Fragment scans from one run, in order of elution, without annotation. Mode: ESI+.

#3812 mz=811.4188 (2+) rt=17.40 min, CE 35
736.6074,100|680.1289,50|737.6221,17|1164.5516,17|722.6758,14|666.0954,14|787.8452,12|788.6692,12|1165.5559,11|681.1273,9|1065.4905,8|793.2422,6|794.1266,6|1221.6064,5

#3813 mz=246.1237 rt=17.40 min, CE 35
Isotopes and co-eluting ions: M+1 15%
204.9649,100|204.1633,34|222.9782,22|218.0290,13|207.1090,10|227.8390,8|210.9269,5|222.0632,4|182.1791,4|210.0726,4|202.9470,4|224.9645,3

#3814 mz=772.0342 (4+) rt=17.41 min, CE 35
991.1797,100|760.6234,87|756.3355,76|991.7922,74|985.5932,59|743.8145,26|976.4290,25|753.9583,21|984.9179,19|758.5414,16|751.9239,15|996.1103,14|979.2060,13|1009.8327,13

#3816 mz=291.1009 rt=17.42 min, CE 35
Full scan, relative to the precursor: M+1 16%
162.0375,100|170.0706,63|145.0398,31|273.1346,9|274.1144,7|122.0106,4|234.1049,4|245.1873,3

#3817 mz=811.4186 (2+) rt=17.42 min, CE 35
736.6066,100|680.0569,48|788.1318,17|737.5518,14|1164.4965,14|722.5693,11|665.9967,10|681.0290,10|1165.5610,9|793.2092,7|1065.5037,6|789.0018,6|1221.6050,5|1222.5781,5

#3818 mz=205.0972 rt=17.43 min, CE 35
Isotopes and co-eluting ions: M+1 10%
188.0317,100

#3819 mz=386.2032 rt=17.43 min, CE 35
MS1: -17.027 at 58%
370.9778,100|367.7982,70|349.9652,67|353.0249,60|354.9255,49|294.9080,45|368.8103,19|258.9827,18|237.0003,16|377.6883,15|369.9388,14|338.0290,12|339.0675,11|355.8638,9

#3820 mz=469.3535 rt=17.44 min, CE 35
423.0239,100|451.0341,37|351.0527,24|307.0919,13|340.0690,11|452.2041,10|221.0611,7|379.1110,7|432.1880,6|250.1907,6|339.2264,6|460.6999,6|289.1003,5|385.1865,5

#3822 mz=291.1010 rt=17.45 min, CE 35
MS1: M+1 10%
162.0427,100|170.0742,64|145.0384,29|273.1002,8|274.1961,7|245.1346,5|122.0551,4|234.0742,4

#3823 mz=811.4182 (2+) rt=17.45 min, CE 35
736.6019,100|680.0898,52|737.5008,21|1164.5463,16|722.5914,12|788.5684,12|1165.5771,11|666.1074,10|787.8524,9|793.1179,9|1221.5912,8|681.1013,6|1065.5042,6|727.6253,5

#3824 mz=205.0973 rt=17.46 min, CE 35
188.0992,100

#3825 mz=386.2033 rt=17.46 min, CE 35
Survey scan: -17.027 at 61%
370.9578,100|368.0105,73|349.9633,59|352.9347,58|294.9766,44|354.9369,39|370.2060,18|236.8913,14|339.0713,12|369.0030,12|258.8094,12|377.7455,11|367.3353,10|338.0253,9

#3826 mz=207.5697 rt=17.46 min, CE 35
151.1226,100|175.0493,87|133.1247,48|145.1633,28|89.0628,21|190.1078,20|191.0112,16|189.0590,10|192.0719,7|147.1364,5|161.0808,4|187.0068,4|192.9125,4|119.1163,3

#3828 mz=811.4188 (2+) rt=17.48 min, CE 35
736.6165,100|680.1096,43|737.5468,15|1164.5394,14|666.0845,14|722.6481,14|788.7047,12|787.8759,10|1165.5824,8|681.1292,8|1065.4941,6|1221.5674,6|793.0882,5|802.0629,5

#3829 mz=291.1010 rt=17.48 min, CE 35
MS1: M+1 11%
162.0404,100|170.0574,69|145.0815,31|273.0852,9|274.1967,6|245.2192,5|122.0460,4|234.0571,3

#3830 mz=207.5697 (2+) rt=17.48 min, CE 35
151.0463,100|175.0518,82|133.1401,53|145.1482,32|89.0400,19|190.9623,18|190.0716,15|189.0739,9|192.0149,7|224.9899,6|147.0134,5|160.9599,5|186.8182,4|193.0535,4

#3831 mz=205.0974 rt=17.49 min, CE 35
188.0948,100

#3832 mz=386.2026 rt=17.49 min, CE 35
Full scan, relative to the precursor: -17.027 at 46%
370.8963,100|367.8029,72|353.0183,67|349.9538,63|354.9608,48|294.9917,17|339.0339,11|337.9100,11|236.9310,6|369.1951,6|259.0648,5|351.9851,4|377.7381,4|355.9028,4

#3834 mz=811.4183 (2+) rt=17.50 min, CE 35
736.3022,100|680.0818,86|736.9033,80|1164.4844,31|737.5560,27|666.1165,22|722.5729,22|788.5687,20|681.0013,18|1165.5890,18|787.8836,18|793.2224,16|1065.5139,12|1221.5588,12

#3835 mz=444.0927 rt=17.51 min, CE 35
348.1776,100|380.1740,55|219.0804,27|314.8890,23|251.0737,7|369.0334,3|281.2314,3

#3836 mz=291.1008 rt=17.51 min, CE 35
162.0356,100|170.1672,67|145.0868,26|273.0486,12|274.0007,7|244.9610,6|122.0492,4|234.0753,4

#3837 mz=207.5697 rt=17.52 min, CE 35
151.0880,100|175.0791,77|133.0568,52|145.0611,36|89.1031,22|191.0709,11|190.1289,9|192.0155,6|161.1141,5|176.0651,4|147.0711,3|179.0473,3|193.0286,3

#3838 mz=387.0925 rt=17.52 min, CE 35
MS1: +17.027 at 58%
372.0056,100|368.9932,88|354.0174,75|350.9529,73|356.0139,47|371.1176,26|343.1275,22|368.3456,19|339.9474,18|377.9877,16|338.9534,15|355.3039,11|352.9852,10|341.0969,9

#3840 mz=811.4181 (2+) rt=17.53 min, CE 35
736.6194,100|680.0787,55|737.4725,25|1164.5852,18|787.8914,15|666.1526,13|1165.5638,13|681.0556,11|788.5790,11|723.0776,10|1221.6624,7|1065.5931,7|793.1918,6|801.6734,5

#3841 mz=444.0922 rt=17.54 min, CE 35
348.1053,100|380.1674,46|219.0983,22|314.9970,19|251.1505,5

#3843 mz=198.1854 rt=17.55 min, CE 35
97.0948,100|107.0706,68|121.1547,50|180.1434,44|93.0902,38|100.1221,31|111.0959,24|79.0866,15|163.1861,13|135.1562,12|109.1462,12|139.1015,12|142.1883,10|138.1770,9

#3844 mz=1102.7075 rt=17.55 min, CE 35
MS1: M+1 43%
666.3583,100|665.2838,72|1044.3712,50|1084.4873,48|648.3702,28|486.2619,24|647.2748,24|892.6090,19|485.2960,17|971.3895,12|608.4249,9|607.4554,7|893.5120,5|1074.5061,5

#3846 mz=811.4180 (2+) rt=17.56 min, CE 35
736.5667,100|680.0650,47|788.0889,19|737.5293,17|1164.5652,17|666.0761,14|722.6046,12|1165.5328,11|681.0381,8|1065.4736,7|794.0814,6|793.1454,6|1221.6531,6|801.8342,6

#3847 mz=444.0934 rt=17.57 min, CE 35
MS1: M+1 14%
348.0688,100|380.0656,33|314.9622,18|219.0359,18|251.0961,5

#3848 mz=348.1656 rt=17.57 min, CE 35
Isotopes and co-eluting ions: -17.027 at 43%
151.1226,100|295.1519,75|168.8646,74|277.0310,65|331.0169,59|330.0131,49|219.1472,39|136.0703,33|179.0052,31|302.0461,18|234.9310,18|273.1731,16|232.1006,16|304.1951,14

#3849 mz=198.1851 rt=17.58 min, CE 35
83.0268,100|97.0770,88|95.0733,56|107.1282,47|121.1392,43|100.0426,41|111.1093,32|180.2345,31|128.1631,25|156.1378,17|125.1572,17|156.9931,14|85.0229,10|170.2185,7

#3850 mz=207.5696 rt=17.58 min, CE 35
175.0345,100|151.0717,81|133.1321,46|145.0524,30|89.0540,16|191.0290,14|192.0320,7|161.0035,7|189.1286,7|147.1122,6|193.0565,4|190.0505,3|176.1266,3

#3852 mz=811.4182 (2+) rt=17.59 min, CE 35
736.6277,100|680.0671,47|1164.5023,16|788.0612,16|737.5347,15|722.6000,11|666.0708,11|1165.5590,10|793.2505,8|680.9550,7|1065.5273,7|1221.5901,7|801.7292,6|794.1539,5

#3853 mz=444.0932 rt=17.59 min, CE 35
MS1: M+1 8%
348.1312,100|380.1723,35|219.0891,20|314.8764,20|251.1925,6

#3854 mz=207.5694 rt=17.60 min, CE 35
175.0267,100|151.0513,93|133.1315,43|145.0527,25|89.1267,18|191.1094,14|189.1542,9|147.1345,7|192.0063,6|161.0646,6|193.0011,3|198.2183,3

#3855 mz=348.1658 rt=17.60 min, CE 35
219.1370,100|179.0626,67|136.0673,46|330.1181,43|273.1741,43|330.9666,39|302.1305,31|231.9986,28|151.0678,26|295.2089,23|170.1353,23|169.1450,23|338.9861,22|162.0181,21

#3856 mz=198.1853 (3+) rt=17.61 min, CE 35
83.0218,100|97.1229,62|121.1201,58|107.1392,45|93.1521,42|95.1178,40|69.0942,40|81.0097,36|180.1402,33|128.2782,28|125.1246,28|114.2069,26|100.1398,25|111.0867,24

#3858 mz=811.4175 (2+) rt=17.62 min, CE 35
736.5668,100|680.1080,43|737.4633,19|788.1824,18|1164.5543,18|666.0389,15|722.5829,12|1165.5400,9|1221.4963,8|680.9399,8|1065.5525,7|793.1379,7|1222.5822,6|794.0709,5

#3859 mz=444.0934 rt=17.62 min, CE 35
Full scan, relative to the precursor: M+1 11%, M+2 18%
348.0744,100|380.0082,29|219.1525,16|314.9412,15|251.0372,4

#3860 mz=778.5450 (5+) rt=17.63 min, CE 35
766.4337,100|762.9183,41|748.8931,28|752.5473,19|940.4614,16|767.9194,14|760.8872,14|758.1230,12|764.3672,11|755.5374,9|745.3649,9|923.3187,9|936.0936,8|924.0163,8

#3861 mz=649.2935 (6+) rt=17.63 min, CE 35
638.8909,100|752.6620,59|758.5677,52|754.9202,51|755.8436,35|735.6597,29|748.8188,26|749.5639,21|629.3458,20|751.6636,18|635.6122,17|636.2343,16|636.9826,13|634.3184,12

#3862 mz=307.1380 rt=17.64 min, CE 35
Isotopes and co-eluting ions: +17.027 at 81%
265.9624,100|244.0789,95|280.0410,75|289.0297,40|201.9986,29|223.0168,22|245.1507,17|279.1768,16|261.0650,16|262.8636,15|175.0653,13|209.2182,12|130.0786,10|291.9406,8

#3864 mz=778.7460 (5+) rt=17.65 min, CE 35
766.4866,100|762.9079,35|748.8814,23|761.0413,18|752.5573,17|768.0483,17|758.8436,14|940.4360,14|755.3731,12|923.9401,12|929.3521,11|935.7941,10|745.5417,9|740.2712,9

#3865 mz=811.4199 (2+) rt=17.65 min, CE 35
736.6043,100|680.0842,46|788.1322,21|1164.5525,16|737.5255,14|1165.6346,11|722.6575,11|680.9599,10|666.5325,9|793.4750,9|1065.5107,8|1221.5791,7|665.7885,6|801.7586,5

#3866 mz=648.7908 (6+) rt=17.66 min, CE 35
638.9332,100|754.9452,64|758.5111,53|752.3110,41|636.0278,41|739.0668,35|749.4412,28|752.9555,27|735.5247,26|632.3754,25|756.0634,24|748.8107,22|638.3087,21|637.1880,21

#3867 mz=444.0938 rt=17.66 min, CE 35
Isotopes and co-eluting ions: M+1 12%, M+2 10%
348.1943,100|380.1359,22|219.1413,14|315.0134,12|251.0652,3

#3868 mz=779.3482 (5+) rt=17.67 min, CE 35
766.5644,100|763.0095,27|768.0556,27|748.8439,24|761.1572,15|752.9961,14|758.7604,12|764.0923,10|749.6965,10|947.9600,10|940.6928,9|936.7834,9|764.9038,9|929.4683,8

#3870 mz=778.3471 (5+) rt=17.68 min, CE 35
766.5707,100|762.8356,39|765.9064,29|761.0471,24|752.6131,20|748.8153,20|935.9290,16|940.6547,16|764.4783,16|768.0850,14|754.9220,13|759.6099,13|939.9924,11|749.5237,10

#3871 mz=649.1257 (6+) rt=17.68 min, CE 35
638.8720,100|755.1561,63|758.6782,52|752.4523,39|629.3632,25|749.3618,21|634.4435,19|751.6582,16|735.4801,16|738.8233,15|635.8075,15|748.7390,14|756.3546,14|632.6265,13

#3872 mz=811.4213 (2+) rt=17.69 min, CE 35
736.5591,100|680.4984,30|679.7873,25|737.4985,20|1164.5551,16|722.6431,14|788.6478,12|666.0287,12|787.8617,12|1165.5457,10|1065.4888,8|1221.5525,7|793.1599,6|1222.6306,5

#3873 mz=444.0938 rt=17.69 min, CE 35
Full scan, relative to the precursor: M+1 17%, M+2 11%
348.1030,100|380.0909,11|219.1525,7|314.9511,7

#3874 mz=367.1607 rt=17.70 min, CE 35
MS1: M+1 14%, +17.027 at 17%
349.0714,100|348.2683,71|330.2990,26|331.2268,13|281.2036,13|231.0330,10|312.2619,9|249.0789,9|313.2956,8|170.1672,8|169.1447,6|324.2209,4

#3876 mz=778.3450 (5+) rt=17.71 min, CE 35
766.4205,100|762.7126,23|749.2031,23|761.2781,19|752.6057,19|940.5460,15|935.7981,13|764.6174,13|763.4337,11|945.0034,11|768.2119,11|754.7929,10|755.6494,9|743.7742,8

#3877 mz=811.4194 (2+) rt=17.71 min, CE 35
736.5874,100|680.0959,49|737.5047,22|1164.5364,18|666.0938,13|787.9578,13|722.5753,11|788.6976,11|1165.5540,10|801.7217,10|680.9861,9|1221.5770,7|1065.5249,6|727.6442,6

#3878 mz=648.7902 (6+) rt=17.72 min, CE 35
638.9481,100|755.0877,63|758.8611,37|749.1241,34|752.6786,34|735.5919,29|637.0377,25|629.3839,22|751.9103,21|756.1857,18|635.7748,16|634.5023,15|624.5073,14|743.8605,14

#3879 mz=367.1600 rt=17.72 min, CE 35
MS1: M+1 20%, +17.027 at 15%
348.3119,100|349.2570,38|330.3103,33|312.3188,11|331.3640,9|324.2614,5

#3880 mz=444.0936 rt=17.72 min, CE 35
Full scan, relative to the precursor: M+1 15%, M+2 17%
348.1924,100|380.1678,7|219.1075,6|314.9586,3

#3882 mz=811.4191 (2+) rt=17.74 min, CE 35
736.6013,100|679.8732,27|680.5660,25|788.0428,17|1164.5286,14|737.5303,14|666.0627,13|722.6296,12|1165.5515,8|1065.4850,7|793.0737,6|1221.6515,6|801.6877,6|794.0123,5

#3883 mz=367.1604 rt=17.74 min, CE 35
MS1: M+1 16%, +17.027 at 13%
348.2896,100|349.1844,39|330.1954,33|331.2690,9|312.2547,9|313.2015,3

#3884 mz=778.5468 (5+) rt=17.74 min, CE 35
766.4645,100|762.9254,43|752.3488,19|749.0862,19|940.6899,18|761.1053,17|768.1638,15|919.2968,15|764.3204,14|755.1303,13|939.9376,10|936.0582,10|758.4078,10|756.5367,8

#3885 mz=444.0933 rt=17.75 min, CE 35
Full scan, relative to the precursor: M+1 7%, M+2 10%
348.1488,100|380.0342,8|426.2497,6|314.9536,5|219.1884,5|282.1928,4|425.3058,4

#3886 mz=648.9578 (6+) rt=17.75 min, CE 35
638.7781,100|754.9915,67|752.5035,66|758.7426,54|735.8160,39|748.9193,28|629.3070,28|635.9449,26|755.9548,26|739.0432,24|637.0302,20|751.3922,20|750.0308,18|634.4489,14

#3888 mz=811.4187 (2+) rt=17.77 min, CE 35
736.6069,100|680.0498,40|737.4400,19|1164.5004,17|788.1298,16|722.6733,12|681.0248,10|1165.5000,10|666.6242,9|1065.5106,9|665.8617,8|1221.5857,7|801.6801,6|793.2717,6

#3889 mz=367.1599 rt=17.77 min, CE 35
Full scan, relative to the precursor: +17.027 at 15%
348.3160,100|349.3357,36|330.2780,26|312.2220,12|331.3586,9|324.1320,5|313.3542,4

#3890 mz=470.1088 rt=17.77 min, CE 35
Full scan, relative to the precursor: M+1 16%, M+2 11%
380.0914,100|251.0926,61|340.9310,54|305.9983,12|177.0507,7|395.0412,6|211.1543,5|339.0797,4|283.0466,3|452.0039,3

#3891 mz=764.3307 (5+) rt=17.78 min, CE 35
748.4095,100|751.9119,75|744.8024,28|742.8808,21|918.3275,11|922.7625,11|753.8511,10|747.6570,10|738.9210,8|734.6027,8|738.0743,7|906.7316,7|927.0191,6|735.3668,6

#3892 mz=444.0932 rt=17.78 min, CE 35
348.2773,100|426.2185,76|428.9077,52|282.2594,44|397.9592,32|425.2744,32|312.3033,32|380.1107,30|247.2363,24|314.8784,19|427.9797,17|354.6968,17|400.1766,16|252.2655,15

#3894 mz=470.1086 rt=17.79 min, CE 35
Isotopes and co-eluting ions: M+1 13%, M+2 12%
380.0348,100|251.1651,64|340.8736,57|306.1265,12|177.0120,6|395.0818,5|211.1378,4|339.1081,4|452.2256,4

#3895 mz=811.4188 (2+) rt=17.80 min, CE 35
736.3719,100|737.0544,80|680.0776,71|722.6805,25|788.0564,24|1164.5269,21|1165.5411,16|665.7745,14|793.6201,13|1065.4817,12|666.6467,12|789.0324,11|681.0655,11|1221.6021,9

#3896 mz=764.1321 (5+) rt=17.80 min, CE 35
748.3239,100|751.9590,82|744.6763,37|734.6222,17|738.4509,17|751.2560,15|742.6729,15|747.7047,14|922.5834,13|753.7390,12|906.8138,10|722.0154,8|918.6956,8|913.8413,7

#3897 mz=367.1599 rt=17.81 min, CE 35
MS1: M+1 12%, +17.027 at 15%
349.2085,100|331.2299,22|330.2644,22|231.1021,11|313.3361,11|350.3806,9|248.9511,8|237.0803,8|321.1995,8|281.1664,7|357.9111,6|323.9920,5|351.8202,5|326.0847,4

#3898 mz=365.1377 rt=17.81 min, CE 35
235.1313,100|347.2007,41|329.1226,3

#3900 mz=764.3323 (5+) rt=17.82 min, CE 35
748.1811,100|751.8742,56|744.6315,28|742.9129,17|922.6480,12|734.7576,11|918.1580,10|906.2360,9|738.3517,9|742.0128,8|740.9171,7|746.1396,6|753.8238,6|725.5754,6

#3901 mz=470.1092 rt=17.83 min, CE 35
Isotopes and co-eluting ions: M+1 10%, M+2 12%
380.1056,100|251.1213,57|340.9156,53|306.1259,10|177.0592,7|395.0095,6|452.0401,5|211.1481,4|339.0706,4

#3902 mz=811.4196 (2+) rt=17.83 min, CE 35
736.5971,100|680.5128,33|679.8119,25|737.5750,17|1164.5505,16|788.1218,14|666.0684,12|722.6659,12|1165.5640,10|1065.4136,8|793.1325,7|1221.5159,7|801.9616,5|1222.5570,5

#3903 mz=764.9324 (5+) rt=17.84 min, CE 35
748.5162,100|751.7003,43|752.3798,32|745.0200,31|747.7842,19|734.7433,12|742.9316,12|738.3632,11|922.4917,9|753.7586,9|927.2004,9|923.3145,8|739.4641,7|729.4769,7

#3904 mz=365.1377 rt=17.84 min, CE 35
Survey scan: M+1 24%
235.1562,100|347.0897,53|319.1451,4|291.1545,3

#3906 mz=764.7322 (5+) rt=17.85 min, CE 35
748.1878,100|751.9268,94|744.4592,21|748.8500,17|922.9133,15|734.7661,14|745.2556,14|743.2962,13|731.5386,12|741.9135,11|721.8004,9|738.2764,9|922.2593,9|742.6485,8

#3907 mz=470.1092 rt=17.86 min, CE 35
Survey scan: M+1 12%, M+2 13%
380.1837,100|251.0801,61|341.0944,50|306.0752,9|176.9597,7|452.1060,5|211.0281,5|395.0114,5|340.4166,5|412.2104,3

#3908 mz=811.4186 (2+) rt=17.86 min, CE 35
736.6029,100|680.5123,26|679.8318,25|737.4851,16|1164.5797,16|788.1164,16|666.0913,15|1165.5527,9|793.6373,8|723.1238,8|1065.5383,7|722.3904,7|1221.5878,7|801.7245,5

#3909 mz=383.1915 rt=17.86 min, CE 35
308.9537,100|315.0231,54|272.6985,19|365.2050,17|313.9102,14|164.7944,12|129.0900,10|254.7685,7|337.2231,6|147.0780,6|236.8493,6|293.0782,6|221.0288,5|367.1148,4

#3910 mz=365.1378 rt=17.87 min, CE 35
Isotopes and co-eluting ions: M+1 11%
235.1347,100|347.1808,55|319.1882,5|290.9590,5|350.0843,5|356.0661,4

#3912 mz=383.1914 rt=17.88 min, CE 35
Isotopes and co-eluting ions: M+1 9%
308.9789,100|272.9117,13|314.9697,12|164.9203,11|129.0278,8|313.9183,7|236.7750,7|254.8776,6|146.9741,5|254.0429,5|364.4238,5|272.2603,4|365.1820,4|163.0902,3

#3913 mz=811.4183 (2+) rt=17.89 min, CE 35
736.5666,100|680.0286,43|737.5140,23|1164.5360,18|788.1478,16|680.9621,12|722.6878,12|666.1128,12|1165.6333,12|789.0064,7|1065.4871,7|792.9981,7|1221.5212,7|801.7366,6

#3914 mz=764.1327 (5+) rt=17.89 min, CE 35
748.2297,100|751.9070,72|744.4295,17|745.1766,13|734.4708,11|738.3210,11|725.5591,10|742.4112,10|902.0336,10|722.0056,9|922.5626,9|753.7492,8|731.1481,7|906.6553,7

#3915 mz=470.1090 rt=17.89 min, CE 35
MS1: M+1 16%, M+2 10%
380.1172,100|251.0314,60|340.8720,50|306.1321,13|395.0107,8|177.1370,6|452.2188,5|211.0266,5|339.0506,4|308.2038,4

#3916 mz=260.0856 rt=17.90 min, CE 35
242.1684,100|216.0858,81|219.0636,45|214.0344,44|251.2092,43|232.0366,31|243.0556,25|203.8987,24|215.1615,23|188.1438,12|139.0690,11|230.1193,11|194.0872,11|171.0217,10

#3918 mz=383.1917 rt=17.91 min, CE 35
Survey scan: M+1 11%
308.8971,100|272.7798,23|315.0330,18|129.0340,11|164.9904,11|314.1664,9|236.8124,7|146.9446,6|254.2885,5|255.0828,5|365.1693,3|163.1153,3

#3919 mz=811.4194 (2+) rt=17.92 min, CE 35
737.0041,100|736.3030,98|680.1127,85|1164.5723,29|666.0761,25|722.6304,21|680.9750,18|788.5682,17|1165.5826,15|787.8417,15|793.2000,14|1065.5525,14|1221.5397,11|1222.6394,10

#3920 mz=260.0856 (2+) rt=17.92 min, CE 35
241.9496,100|242.9439,38|219.0215,38|214.1018,36|251.3092,32|239.4510,24|216.1194,20|232.0133,20|215.0236,18|387.1589,16|139.1294,15|250.4646,14|203.9604,14|202.1359,13

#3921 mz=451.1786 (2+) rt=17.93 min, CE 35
322.0775,100|433.2382,72|405.0844,45|407.0090,29|378.0898,25|305.0033,21|432.5432,20|390.9753,17|330.9299,16|289.1319,16|349.2758,12|421.1644,12|436.2313,12|327.6058,12

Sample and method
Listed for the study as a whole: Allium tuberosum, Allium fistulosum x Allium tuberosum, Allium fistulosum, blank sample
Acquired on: LTQ-FT (Thermo Fisher Scientific)
This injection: cultivar: Kinumidori; tissue: leaf; organism: Allium tuberosum
Project: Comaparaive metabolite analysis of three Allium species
